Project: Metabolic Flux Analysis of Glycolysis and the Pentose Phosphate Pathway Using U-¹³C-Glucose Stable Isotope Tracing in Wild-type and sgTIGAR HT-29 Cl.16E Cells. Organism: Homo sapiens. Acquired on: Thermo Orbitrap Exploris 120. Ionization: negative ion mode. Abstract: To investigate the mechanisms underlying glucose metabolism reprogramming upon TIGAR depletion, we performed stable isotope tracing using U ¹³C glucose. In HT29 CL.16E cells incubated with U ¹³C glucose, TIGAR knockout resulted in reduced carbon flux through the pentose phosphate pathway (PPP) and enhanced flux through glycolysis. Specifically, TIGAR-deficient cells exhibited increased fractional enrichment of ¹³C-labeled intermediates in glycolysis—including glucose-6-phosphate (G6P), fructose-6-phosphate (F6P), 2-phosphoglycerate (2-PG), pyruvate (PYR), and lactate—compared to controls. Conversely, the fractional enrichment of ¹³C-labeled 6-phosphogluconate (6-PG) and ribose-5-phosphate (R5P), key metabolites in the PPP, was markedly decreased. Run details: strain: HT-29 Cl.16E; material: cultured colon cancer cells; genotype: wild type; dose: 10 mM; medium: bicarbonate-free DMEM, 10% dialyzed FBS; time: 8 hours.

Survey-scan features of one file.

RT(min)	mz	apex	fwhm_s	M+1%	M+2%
6.63	274.0956	2.5e6	3	24	-
6.64	619.1727	2.4e6	4	55	22
6.65	633.1266	3.6e6	7	-	-
6.65	635.1339	2.4e6	7	41	-
6.66	111.0088	8.5e6	3	-	-
6.67	194.0298	3.8e6	2	-	-
6.67	116.0256	2.0e6	3	-	-
6.78	191.0197	4.5e6	2	-	-
6.79	195.0331	2.8e6	1	-	-
6.79	111.0088	2.6e6	1	-	-
6.79	196.0365	2.4e6	1	-	-
6.81	191.0197	8.5e6	3	10	-
6.81	111.0088	3.5e6	2	-	-
6.81	193.0264	7.8e6	4	-	-
6.81	195.0331	3.8e6	3	-	-
6.81	196.0365	3.4e6	3	-	-
6.81	590.0639	8.9e6	4	32	-
6.81	592.0705	3.6e6	4	44	4
6.82	585.0471	8.0e6	4	12	6
6.89	141.0169	2.1e6	1	-	-
6.92	141.0170	2.1e6	2	-	-
6.99	146.9660	2.0e6	10	-	-
7.07	173.1044	3.6e6	4	7	-
7.18	141.0170	2.0e6	5	-	-
7.25	141.0170	2.0e6	2	-	-
7.26	146.9660	2.2e6	28	-	-
7.27	141.0170	2.0e6	3	-	-
7.36	141.0170	2.1e6	5	-	-
7.51	145.0983	3.5e6	9	-	-
7.92	141.0170	1.9e6	5	-	-
7.97	141.0170	1.9e6	4	-	-
8.04	141.0170	2.0e6	8	-	-
8.12	146.9660	2.5e6	39	-	-
8.47	146.9660	3.1e6	20	-	-
8.61	146.9660	3.3e6	8	-	-
8.72	146.9660	3.5e6	1	-	-
8.74	146.9660	3.5e6	2	0	-
8.79	146.9660	3.6e6	3	-	-
8.94	146.9660	3.8e6	13	-	-
9.17	146.9660	4.0e6	10	-	-
9.28	146.9660	4.1e6	6	0	-
9.39	146.9660	4.1e6	4	-	-
9.40	146.9660	4.1e6	4	-	-
9.49	146.9660	4.2e6	1	-	-
